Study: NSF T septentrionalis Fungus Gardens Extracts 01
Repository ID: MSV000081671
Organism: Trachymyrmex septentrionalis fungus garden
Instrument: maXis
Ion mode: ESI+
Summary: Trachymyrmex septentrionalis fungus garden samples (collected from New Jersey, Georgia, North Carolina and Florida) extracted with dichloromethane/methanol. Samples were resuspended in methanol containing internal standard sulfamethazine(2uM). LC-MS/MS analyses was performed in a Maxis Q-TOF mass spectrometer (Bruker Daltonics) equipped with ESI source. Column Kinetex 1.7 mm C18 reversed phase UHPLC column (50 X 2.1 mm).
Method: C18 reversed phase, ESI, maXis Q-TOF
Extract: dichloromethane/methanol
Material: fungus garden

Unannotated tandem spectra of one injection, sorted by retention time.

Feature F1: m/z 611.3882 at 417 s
611.3861 <100%>, 609.4587 <5%>, 608.4576 <8%>, 597.3419 <3%>, 594.3793 <5%>, 593.3768 <10%>, 590.4525 <3%>, 567.3325 <2%>, 525.3647 <2%>, 524.3528 <14%>, 489.2977 <2%>, 481.3441 <4%>, 480.3388 <8%>, 327.1972 <7%>, 326.1942 <48%>, 312.1786 <2%>, 309.1800 <2%>, 308.1836 <30%>, 298.1617 <2%>

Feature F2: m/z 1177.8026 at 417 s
641.4993 <8%>, 640.4836 <31%>, 633.3727 <10%>, 622.3799 <9%>, 621.3704 <25%>, 611.3845 <9%>, 597.3231 <4%>, 591.4152 <9%>, 590.4090 <17%>, 589.4034 <100%>, 582.3822 <5%>, 581.3885 <7%>, 572.3950 <12%>, 571.3977 <32%>, 544.3947 <4%>, 391.2426 <12%>, 305.2170 <11%>, 304.2114 <64%>, 287.2039 <13%>, 286.2022 <60%>, 268.1935 <8%>, 258.2078 <14%>

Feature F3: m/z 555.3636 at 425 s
537.3578 <4%>, 450.3317 <5%>, 285.1883 <11%>, 284.1844 <48%>, 273.1879 <6%>, 272.1850 <29%>, 267.1800 <17%>, 266.1749 <100%>, 256.1850 <4%>, 255.1758 <14%>, 254.1754 <85%>, 252.1609 <6%>, 244.1913 <4%>, 239.1849 <9%>, 238.1810 <39%>, 226.1795 <20%>, 220.1717 <8%>, 196.0976 <5%>, 179.1452 <5%>

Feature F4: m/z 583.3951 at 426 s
581.3778 <14%>, 563.3638 <5%>, 350.2657 <5%>, 306.2797 <6%>, 235.2024 <8%>, 232.1174 <54%>, 215.1103 <11%>, 214.1073 <100%>, 197.0998 <5%>, 196.0972 <57%>, 166.0867 <5%>

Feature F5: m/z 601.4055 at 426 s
567.4001 <6%>, 565.3812 <6%>, 429.2591 <6%>, 319.2328 <7%>, 318.2274 <27%>, 302.1976 <9%>, 301.2216 <17%>, 300.2169 <100%>, 298.2016 <8%>, 285.1903 <7%>, 284.1873 <56%>, 283.2116 <23%>, 282.2061 <100%>, 268.1920 <30%>, 266.1748 <34%>, 258.2094 <6%>, 256.1913 <18%>, 240.1961 <22%>, 239.1830 <8%>, 238.1803 <33%>, 196.0962 <6%>, 181.1582 <7%>

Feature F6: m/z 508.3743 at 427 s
480.3797 <4%>, 377.3144 <10%>, 368.2969 <8%>, 367.2960 <22%>, 310.2376 <11%>, 309.2515 <6%>, 292.2284 <8%>, 285.2170 <14%>, 283.2433 <6%>, 282.2435 <39%>, 265.2377 <15%>, 264.2319 <100%>, 239.2122 <18%>, 208.1691 <7%>, 196.1723 <8%>, 172.1328 <5%>

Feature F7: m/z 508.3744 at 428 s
377.3180 <12%>, 367.2939 <25%>, 359.3059 <5%>, 310.2374 <26%>, 293.2222 <5%>, 292.2272 <14%>, 286.2227 <4%>, 285.2160 <17%>, 283.2432 <8%>, 282.2415 <50%>, 267.2048 <5%>, 265.2397 <24%>, 264.2326 <100%>, 239.2120 <17%>, 217.1586 <5%>, 208.1689 <9%>, 196.1678 <10%>, 179.1429 <6%>, 172.1356 <7%>

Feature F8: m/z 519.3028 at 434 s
519.3024 <100%>, 517.3514 <4%>, 516.3477 <10%>, 501.2896 <15%>, 475.3147 <6%>, 457.2958 <3%>, 447.3206 <3%>, 433.2752 <7%>, 432.2713 <12%>, 281.1584 <5%>, 280.1527 <82%>, 263.1451 <6%>, 262.1399 <33%>, 249.1310 <5%>, 248.1438 <5%>, 247.1339 <4%>

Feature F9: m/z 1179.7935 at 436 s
666.5018 <6%>, 654.5057 <5%>, 626.3998 <13%>, 625.4001 <40%>, 623.3868 <5%>, 608.3932 <20%>, 607.3913 <59%>, 597.3958 <10%>, 596.3927 <37%>, 595.3891 <100%>, 594.3734 <5%>, 593.3745 <8%>, 577.3365 <7%>, 232.1158 <5%>

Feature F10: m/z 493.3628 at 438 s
258.1508 <4%>, 257.1510 <21%>, 211.1427 <13%>, 194.1343 <8%>, 193.1335 <100%>, 176.1031 <5%>

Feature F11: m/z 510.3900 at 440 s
508.3500 <8%>, 507.3304 <10%>, 482.3920 <15%>, 464.3952 <4%>, 409.3074 <12%>, 370.3172 <6%>, 369.3129 <55%>, 324.1782 <11%>, 312.2533 <18%>, 294.2425 <16%>, 285.2631 <8%>, 285.2164 <27%>, 284.2579 <75%>, 267.2483 <22%>, 266.2481 <100%>, 239.2093 <34%>, 198.1838 <6%>, 193.1333 <6%>, 182.1593 <6%>, 181.1580 <18%>

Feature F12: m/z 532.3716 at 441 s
532.3703 <100%>, 529.3129 <3%>, 474.2783 <2%>, 449.3203 <4%>, 448.3235 <6%>, 447.3198 <31%>, 429.3052 <2%>, 401.3456 <2%>, 401.3124 <9%>, 388.2869 <4%>, 379.2274 <2%>, 378.1983 <2%>, 334.2376 <10%>, 315.2337 <3%>, 298.2773 <5%>, 269.1699 <2%>, 268.1924 <4%>, 257.2704 <2%>, 256.2649 <26%>, 242.0464 <2%>, 239.2368 <2%>, 219.0791 <5%>

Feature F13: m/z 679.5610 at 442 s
342.2907 <4%>, 341.2893 <16%>, 340.2845 <100%>, 322.2716 <10%>, 295.2829 <4%>, 294.2788 <32%>, 223.2062 <16%>, 205.1959 <5%>

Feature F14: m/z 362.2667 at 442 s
362.2662 <100%>, 340.3144 <16%>, 336.2281 <13%>, 332.2150 <18%>, 314.2044 <12%>, 297.1847 <12%>, 294.1670 <12%>, 292.1829 <11%>, 284.1966 <13%>, 283.2586 <13%>, 278.1370 <13%>, 277.1383 <11%>, 264.1138 <35%>, 254.1444 <16%>, 254.1135 <11%>, 244.0551 <13%>, 243.0094 <20%>, 236.2053 <33%>, 236.1388 <15%>, 218.0596 <16%>, 198.2201 <14%>, 197.0704 <16%>

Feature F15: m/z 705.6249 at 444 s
380.2767 <13%>, 364.2727 <19%>, 363.2695 <100%>, 362.2666 <100%>, 353.3186 <5%>, 337.2926 <8%>, 336.2890 <50%>, 309.2997 <8%>, 308.2949 <46%>

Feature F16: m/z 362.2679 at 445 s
362.2633 <100%>, 316.2694 <15%>, 316.1908 <11%>, 316.1594 <15%>, 307.3065 <12%>, 300.1766 <19%>, 297.1944 <12%>, 296.1917 <23%>, 294.1696 <14%>, 288.1927 <11%>, 286.0371 <60%>, 284.1593 <17%>, 283.2731 <39%>, 261.0214 <16%>, 260.0226 <44%>, 257.0726 <13%>, 236.2007 <60%>, 216.0430 <10%>, 198.1042 <14%>, 194.0120 <14%>, 193.1061 <16%>, 192.1571 <18%>

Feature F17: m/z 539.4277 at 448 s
341.3212 <5%>, 340.3209 <21%>, 283.2643 <5%>, 282.2120 <17%>, 281.2089 <100%>

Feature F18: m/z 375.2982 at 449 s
375.2988 <100%>, 373.2166 <16%>, 373.1275 <15%>, 366.2308 <25%>, 365.3188 <18%>, 357.1981 <13%>, 356.2429 <13%>, 340.2415 <13%>, 338.2366 <16%>, 337.2672 <16%>, 328.2343 <13%>, 327.3518 <17%>, 313.1839 <11%>, 310.1992 <26%>, 307.1851 <17%>, 303.2044 <12%>, 302.1934 <23%>, 298.1997 <14%>, 295.3338 <13%>, 284.1873 <11%>, 241.0680 <15%>, 174.1236 <20%>

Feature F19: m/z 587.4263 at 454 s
515.3862 <17%>, 504.3216 <5%>, 324.1823 <6%>, 310.3129 <8%>, 295.1656 <5%>, 286.2031 <5%>, 233.1234 <5%>, 232.1202 <41%>, 228.1227 <11%>, 215.1122 <6%>, 214.1074 <51%>, 210.1103 <5%>, 197.0990 <13%>, 196.0970 <100%>, 180.1023 <7%>, 178.0864 <9%>

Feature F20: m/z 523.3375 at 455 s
521.3452 <12%>, 384.2462 <12%>, 271.1760 <10%>, 268.1883 <28%>, 267.1774 <9%>, 266.1770 <29%>, 259.1718 <11%>, 258.1672 <39%>, 257.1532 <14%>, 250.1788 <13%>, 248.1631 <48%>, 241.1574 <14%>, 240.1602 <100%>, 222.1879 <10%>, 222.1484 <16%>, 213.1638 <9%>, 212.1620 <19%>, 211.1440 <11%>, 207.1441 <20%>, 194.1562 <13%>, 193.1319 <18%>, 180.1408 <13%>

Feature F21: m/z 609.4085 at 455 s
609.4064 <64%>, 593.4016 <6%>, 592.3970 <29%>, 591.3952 <100%>, 504.3267 <10%>, 480.3343 <18%>, 420.3124 <7%>, 379.2970 <5%>, 378.2992 <16%>, 350.2652 <7%>

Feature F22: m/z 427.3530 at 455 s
425.3531 <14%>, 410.3315 <7%>, 408.3250 <10%>, 369.3199 <5%>, 366.2978 <6%>, 365.3152 <7%>, 324.2235 <5%>, 311.1847 <5%>, 282.2773 <26%>, 264.0300 <5%>, 263.0405 <11%>, 262.0350 <100%>, 261.2341 <5%>, 259.1300 <6%>, 252.1238 <6%>, 245.1100 <7%>, 234.0386 <8%>, 230.0739 <6%>, 185.2035 <7%>, 177.1308 <6%>, 175.1175 <9%>, 167.9939 <11%>

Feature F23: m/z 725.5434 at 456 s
396.2469 <4%>, 376.2810 <17%>, 375.2715 <21%>, 374.2674 <100%>

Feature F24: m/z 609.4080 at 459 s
379.3013 <21%>, 378.2977 <100%>, 254.0999 <28%>

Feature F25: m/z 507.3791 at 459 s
257.1497 <26%>, 211.1427 <18%>, 194.1371 <10%>, 193.1334 <100%>, 176.1069 <6%>

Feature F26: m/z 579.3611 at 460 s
579.3600 <100%>, 577.3783 <5%>, 561.3562 <2%>, 522.4660 <3%>, 521.4668 <12%>, 409.2289 <3%>, 381.1992 <2%>, 323.2063 <7%>, 322.1993 <33%>, 308.1826 <17%>, 295.1696 <5%>, 294.1676 <45%>, 281.1526 <3%>, 280.1519 <15%>

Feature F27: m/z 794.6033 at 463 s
442.3264 <5%>, 441.3107 <30%>, 439.3625 <4%>, 423.3063 <6%>, 396.3098 <4%>, 395.3066 <26%>, 354.2947 <9%>, 206.0996 <11%>, 205.0968 <98%>, 189.0728 <6%>, 188.0713 <100%>, 187.0871 <4%>

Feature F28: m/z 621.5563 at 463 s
619.4894 <8%>, 533.3219 <8%>, 481.3880 <8%>, 454.3547 <11%>, 451.3863 <14%>, 437.3452 <9%>, 436.3425 <9%>, 377.2183 <9%>, 368.2417 <9%>, 355.3047 <26%>, 354.3039 <100%>, 353.3106 <12%>, 336.2907 <9%>, 310.3007 <8%>, 309.3006 <18%>, 308.2927 <12%>, 308.1525 <20%>, 282.1693 <10%>, 265.0334 <9%>, 238.2230 <9%>, 237.2252 <10%>, 226.1505 <11%>

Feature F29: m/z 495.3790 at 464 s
257.1490 <25%>, 211.1443 <16%>, 194.1371 <12%>, 193.1333 <100%>, 176.1081 <5%>

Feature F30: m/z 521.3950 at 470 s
271.1642 <27%>, 225.1595 <14%>, 208.1530 <9%>, 207.1493 <100%>, 190.1240 <6%>, 180.1385 <12%>

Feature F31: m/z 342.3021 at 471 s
324.3806 <5%>, 299.1246 <6%>, 297.2962 <19%>, 296.2946 <100%>, 294.2763 <9%>, 282.3090 <6%>, 242.2448 <4%>, 236.2407 <5%>, 226.2304 <15%>, 225.2235 <43%>, 224.2410 <4%>, 207.2122 <12%>, 200.1432 <5%>, 196.2058 <6%>, 193.1936 <7%>, 192.1844 <5%>, 182.1754 <8%>

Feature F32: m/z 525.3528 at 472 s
438.3278 <7%>, 398.2545 <14%>, 380.2467 <10%>, 370.2180 <5%>, 286.2026 <27%>, 269.1961 <23%>, 268.1905 <86%>, 258.1718 <27%>, 257.1479 <7%>, 251.1803 <7%>, 250.1805 <78%>, 241.1602 <6%>, 240.1983 <25%>, 240.1582 <95%>, 223.1583 <8%>, 222.1860 <14%>, 222.1478 <100%>, 212.1643 <21%>, 194.1906 <6%>, 194.1388 <18%>, 193.1335 <13%>, 181.1566 <15%>

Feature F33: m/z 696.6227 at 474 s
694.5396 <26%>, 498.3889 <7%>, 424.3620 <10%>, 423.3573 <31%>, 412.3621 <9%>, 411.3588 <27%>, 410.3433 <8%>, 409.3467 <8%>, 355.3318 <8%>, 354.2978 <6%>, 352.2696 <7%>, 351.2689 <16%>, 350.2664 <9%>, 342.2993 <7%>, 339.3077 <18%>, 338.3049 <100%>, 328.2832 <7%>, 311.3133 <16%>, 310.3104 <65%>, 284.1844 <5%>, 268.2611 <9%>, 266.1776 <5%>

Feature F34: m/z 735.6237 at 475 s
391.3017 <5%>, 390.2987 <5%>, 369.3190 <23%>, 368.3158 <100%>, 350.3050 <12%>, 323.3138 <13%>, 322.3106 <50%>, 237.2213 <13%>, 219.2113 <6%>

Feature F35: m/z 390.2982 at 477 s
390.2949 <100%>, 388.3883 <17%>, 388.3301 <6%>, 378.2748 <4%>, 360.2473 <7%>, 350.2642 <6%>, 345.3216 <6%>, 340.2004 <7%>, 339.2629 <9%>, 332.2542 <10%>, 323.2029 <6%>, 312.2017 <9%>, 309.1927 <10%>, 307.1387 <7%>, 294.1721 <7%>, 282.2731 <6%>, 264.2298 <9%>, 258.2224 <14%>, 248.0188 <7%>, 199.2222 <9%>, 187.0266 <8%>, 180.1430 <13%>

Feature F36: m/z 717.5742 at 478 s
391.2998 <17%>, 390.2971 <81%>, 377.2862 <12%>, 376.2825 <43%>, 375.2928 <5%>, 374.2723 <9%>, 365.2802 <7%>, 364.2800 <21%>, 352.2770 <5%>, 351.2689 <25%>, 350.2662 <100%>, 311.2942 <5%>

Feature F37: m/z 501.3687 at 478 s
499.3452 <7%>, 499.2938 <11%>, 498.2931 <51%>, 475.3278 <6%>, 457.3047 <8%>, 375.1599 <10%>, 336.2912 <8%>, 311.3016 <6%>, 309.2939 <8%>, 308.3002 <16%>, 306.1762 <6%>, 263.1483 <10%>, 262.1405 <100%>, 241.2052 <5%>, 237.2212 <13%>, 237.0356 <6%>, 228.1187 <5%>, 222.1475 <5%>, 218.1538 <7%>, 196.0985 <6%>, 193.1182 <7%>, 188.1045 <6%>

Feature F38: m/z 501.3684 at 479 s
499.2941 <12%>, 498.2912 <7%>, 486.3628 <5%>, 457.2988 <6%>, 456.2870 <5%>, 433.5044 <9%>, 407.1966 <5%>, 375.1468 <9%>, 308.3299 <4%>, 308.2939 <14%>, 307.1772 <4%>, 263.1488 <11%>, 262.1405 <100%>, 233.1897 <4%>, 231.9919 <4%>, 228.0468 <5%>, 219.1767 <5%>, 218.1541 <14%>, 210.1122 <5%>, 197.0439 <5%>, 193.1155 <4%>, 190.0836 <5%>

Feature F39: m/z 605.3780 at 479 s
605.3751 <100%>, 603.4523 <5%>, 603.3977 <8%>, 602.4406 <7%>, 587.3697 <6%>, 549.4993 <3%>, 323.2039 <10%>, 322.1978 <63%>, 320.1824 <12%>, 308.1842 <7%>, 307.1735 <3%>, 306.1688 <27%>, 304.1938 <3%>

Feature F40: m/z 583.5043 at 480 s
583.5033 <33%>, 525.4905 <6%>, 524.4863 <45%>, 523.4835 <100%>, 373.3045 <10%>, 313.2856 <15%>, 250.2561 <6%>

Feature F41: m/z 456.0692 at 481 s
312.9892 <5%>, 291.0772 <8%>, 290.0867 <23%>, 289.0830 <100%>, 273.0603 <4%>, 272.0566 <28%>, 257.1085 <8%>, 256.1018 <10%>, 255.0952 <38%>, 228.0835 <7%>, 208.9998 <5%>, 208.0079 <16%>, 207.0049 <78%>, 194.0033 <5%>, 191.9971 <21%>, 188.0703 <19%>, 181.0030 <8%>, 179.9942 <23%>

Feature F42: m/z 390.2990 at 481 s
390.2975 <100%>, 388.4214 <6%>, 386.2433 <6%>, 368.2110 <6%>, 361.2714 <7%>, 354.1941 <4%>, 324.1953 <5%>, 311.2162 <4%>, 310.2026 <6%>, 294.3067 <5%>, 292.2020 <6%>, 291.2277 <5%>, 291.1041 <6%>, 268.1524 <4%>, 259.1987 <9%>, 258.2294 <4%>, 241.1899 <5%>, 239.2315 <5%>, 231.0441 <5%>, 225.0412 <4%>, 213.1263 <5%>, 184.0794 <5%>

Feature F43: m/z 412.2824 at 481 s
412.2808 <100%>, 407.2801 <2%>, 396.3219 <11%>, 395.3102 <5%>, 394.3181 <9%>, 381.3707 <5%>, 369.2455 <3%>, 368.2953 <2%>, 354.3008 <14%>, 353.3110 <2%>, 352.2874 <6%>, 352.1217 <3%>, 338.3778 <2%>, 334.1492 <4%>, 331.0883 <2%>, 294.2809 <3%>, 256.2661 <3%>, 247.1944 <2%>, 218.0864 <2%>, 189.0141 <5%>, 176.1224 <3%>, 175.1180 <13%>

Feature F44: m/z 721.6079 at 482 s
719.5148 <10%>, 718.5332 <12%>, 551.5020 <28%>, 391.3047 <21%>, 390.2990 <50%>, 368.3159 <30%>, 356.2959 <9%>, 355.3057 <21%>, 354.2995 <100%>, 352.2876 <7%>, 351.2704 <17%>, 350.2656 <18%>, 322.3087 <10%>, 322.2747 <9%>, 308.2937 <15%>, 295.2837 <8%>, 294.2786 <23%>, 292.2650 <8%>, 283.2630 <10%>, 251.2370 <6%>, 237.2227 <7%>, 191.1787 <8%>

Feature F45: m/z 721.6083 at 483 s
719.5330 <10%>, 718.5395 <10%>, 552.5062 <12%>, 551.5014 <33%>, 391.3023 <9%>, 390.2954 <19%>, 377.2850 <20%>, 376.2828 <26%>, 368.3153 <28%>, 355.3057 <24%>, 354.2981 <100%>, 351.2698 <11%>, 350.2698 <14%>, 327.2919 <8%>, 322.3156 <11%>, 322.2717 <26%>, 308.2940 <11%>, 307.2605 <16%>, 299.2631 <10%>, 295.2892 <11%>, 294.2798 <74%>, 240.1646 <8%>

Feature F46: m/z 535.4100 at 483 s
271.1657 <20%>, 225.1596 <11%>, 208.1509 <12%>, 207.1499 <100%>, 190.1220 <5%>, 180.1392 <8%>

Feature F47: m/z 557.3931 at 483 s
557.3918 <100%>, 555.4205 <3%>, 513.4017 <1%>, 442.2867 <2%>, 376.2814 <4%>, 367.3454 <2%>, 341.3253 <6%>, 340.3221 <5%>, 316.2357 <1%>, 294.1517 <2%>, 293.1467 <12%>, 284.2908 <2%>, 282.3126 <1%>, 270.0570 <1%>, 259.1531 <1%>, 249.1284 <2%>, 248.1249 <13%>, 247.1425 <23%>, 237.2460 <2%>, 232.1321 <2%>, 214.1094 <1%>, 209.1629 <1%>

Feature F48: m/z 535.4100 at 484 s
456.3346 <4%>, 451.7440 <5%>, 450.3976 <5%>, 440.2805 <4%>, 272.1675 <5%>, 271.1667 <49%>, 225.1598 <9%>, 208.1488 <16%>, 207.1502 <100%>, 190.1216 <6%>, 181.0815 <7%>, 180.1403 <22%>

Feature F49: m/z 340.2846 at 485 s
323.2981 <13%>, 322.3147 <35%>, 280.2633 <34%>, 223.2149 <5%>, 210.1923 <17%>, 209.1912 <100%>, 191.1774 <15%>

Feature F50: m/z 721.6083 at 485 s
379.3060 <6%>, 378.3015 <8%>, 376.2784 <5%>, 368.3143 <21%>, 367.3298 <8%>, 364.2792 <4%>, 363.2693 <16%>, 362.2669 <23%>, 356.3135 <24%>, 355.3039 <21%>, 354.3002 <100%>, 338.3037 <5%>, 323.2737 <4%>, 322.3108 <10%>, 322.2741 <32%>, 310.3128 <9%>, 295.2833 <7%>, 294.2793 <47%>, 223.2063 <5%>, 205.1959 <6%>

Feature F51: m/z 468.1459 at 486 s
468.1455 <46%>, 449.4830 <4%>, 410.3926 <9%>, 390.0939 <12%>, 370.3577 <4%>, 369.3575 <13%>, 368.3523 <51%>, 365.0840 <14%>, 364.0813 <100%>, 328.3231 <9%>, 312.2968 <12%>, 312.0512 <7%>, 311.2941 <39%>, 287.1468 <5%>, 286.0310 <5%>, 223.1127 <5%>

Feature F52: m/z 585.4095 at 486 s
583.5012 <35%>, 525.4756 <7%>, 524.4871 <39%>, 523.4832 <100%>, 395.3003 <5%>, 374.3021 <4%>, 373.3060 <17%>, 369.3092 <9%>, 313.2851 <14%>, 286.2021 <12%>, 268.1890 <12%>, 258.1692 <21%>, 250.2535 <7%>, 240.1950 <11%>, 240.1581 <14%>, 230.1820 <5%>, 184.2051 <5%>

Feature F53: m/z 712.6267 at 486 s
709.5475 <13%>, 438.3781 <5%>, 437.3780 <5%>, 425.3749 <4%>, 377.2836 <8%>, 376.2817 <50%>, 363.2719 <4%>, 362.2659 <30%>, 357.3218 <8%>, 356.3133 <42%>, 355.3035 <48%>, 354.2996 <100%>, 323.2787 <7%>, 322.2744 <16%>, 311.3091 <5%>, 310.3091 <17%>, 296.2823 <5%>, 295.2801 <12%>, 294.2784 <41%>, 223.2060 <5%>, 205.1944 <6%>

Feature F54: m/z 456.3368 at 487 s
453.3762 <18%>, 410.3459 <15%>, 409.3416 <100%>, 406.3029 <12%>, 400.3522 <16%>, 398.3527 <12%>, 397.3434 <46%>, 386.2679 <53%>, 383.3235 <14%>, 369.3108 <19%>, 369.2595 <23%>, 368.2534 <14%>, 363.3396 <13%>, 353.2999 <16%>, 350.2430 <14%>, 340.2566 <16%>, 283.2044 <12%>, 279.2530 <12%>, 258.1828 <18%>, 240.1593 <86%>, 234.1476 <26%>, 189.1670 <14%>

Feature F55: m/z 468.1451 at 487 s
468.1438 <62%>, 410.4050 <5%>, 369.3549 <8%>, 368.3530 <42%>, 366.0807 <10%>, 365.0876 <20%>, 364.0827 <100%>, 328.3173 <6%>, 312.3022 <6%>, 312.0493 <10%>, 311.2953 <27%>, 288.1488 <7%>, 287.1446 <11%>, 286.0372 <4%>, 260.0212 <8%>, 223.1125 <8%>, 209.0986 <6%>

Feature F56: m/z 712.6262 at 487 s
710.5570 <11%>, 709.5500 <13%>, 438.3769 <14%>, 437.3731 <13%>, 427.3845 <5%>, 426.3787 <13%>, 425.3638 <6%>, 377.2902 <6%>, 376.2821 <29%>, 362.2661 <13%>, 358.3084 <6%>, 357.3188 <16%>, 356.3134 <47%>, 355.3007 <46%>, 354.3000 <100%>, 338.3002 <6%>, 323.2724 <5%>, 322.2737 <29%>, 310.3121 <13%>, 295.2810 <14%>, 294.2786 <29%>, 237.2189 <6%>

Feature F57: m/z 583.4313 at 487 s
524.4884 <17%>, 523.4816 <39%>, 509.4589 <5%>, 395.2889 <14%>, 387.3363 <8%>, 385.3419 <59%>, 373.3088 <16%>, 370.3190 <5%>, 369.3052 <6%>, 368.3244 <6%>, 308.2597 <11%>, 282.2076 <7%>, 280.2627 <23%>, 276.1784 <7%>, 259.1729 <21%>, 258.1696 <100%>, 252.2682 <6%>, 241.1609 <16%>, 240.1598 <84%>, 222.1499 <8%>, 211.1003 <5%>, 194.1513 <10%>

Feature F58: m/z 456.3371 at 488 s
453.4017 <13%>, 453.3345 <11%>, 410.3469 <16%>, 409.3417 <70%>, 399.3444 <14%>, 397.3427 <23%>, 387.2693 <18%>, 386.2641 <44%>, 369.3152 <23%>, 369.2615 <15%>, 368.2565 <35%>, 363.3395 <14%>, 345.2016 <16%>, 339.2673 <18%>, 327.2704 <22%>, 313.2454 <13%>, 299.2305 <11%>, 258.1730 <18%>, 240.1577 <100%>, 228.1631 <18%>, 212.1682 <10%>, 196.1710 <13%>

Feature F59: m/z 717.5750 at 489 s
378.2935 <4%>, 377.2858 <23%>, 376.2818 <100%>, 365.2847 <14%>, 364.2821 <88%>

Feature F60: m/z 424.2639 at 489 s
367.3022 <4%>, 366.3042 <9%>, 365.3159 <6%>, 330.1914 <5%>, 329.1885 <12%>, 301.1605 <16%>, 252.1465 <13%>, 251.1446 <100%>, 232.1006 <8%>, 225.1222 <5%>, 223.1102 <14%>, 175.1174 <6%>

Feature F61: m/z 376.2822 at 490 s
376.2872 <94%>, 366.2752 <60%>, 352.3237 <54%>, 348.2704 <62%>, 335.2240 <100%>, 334.2309 <94%>, 330.2761 <54%>, 330.2409 <71%>, 311.3057 <55%>, 297.2135 <76%>, 294.2091 <47%>, 279.2343 <67%>, 192.9476 <69%>, 191.1733 <55%>, 191.0701 <63%>

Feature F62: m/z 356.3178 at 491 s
312.2259 <5%>, 311.3149 <40%>, 310.3598 <6%>, 310.3102 <100%>, 296.2864 <4%>, 240.2380 <19%>, 239.2375 <40%>, 238.2551 <10%>, 232.1184 <5%>, 222.2311 <9%>, 221.2314 <15%>, 196.1685 <5%>, 182.2015 <5%>

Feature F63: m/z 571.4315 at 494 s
569.4530 <4%>, 568.4599 <5%>, 568.3935 <5%>, 450.4399 <5%>, 394.3751 <5%>, 370.3608 <10%>, 369.3545 <40%>, 368.3520 <100%>, 311.2943 <9%>, 306.1656 <5%>, 269.2697 <10%>, 268.2636 <16%>, 268.2001 <4%>, 259.1764 <12%>, 258.1696 <59%>, 241.1665 <16%>, 240.1600 <42%>, 233.1167 <4%>, 226.2159 <5%>, 194.1525 <7%>, 187.1086 <6%>
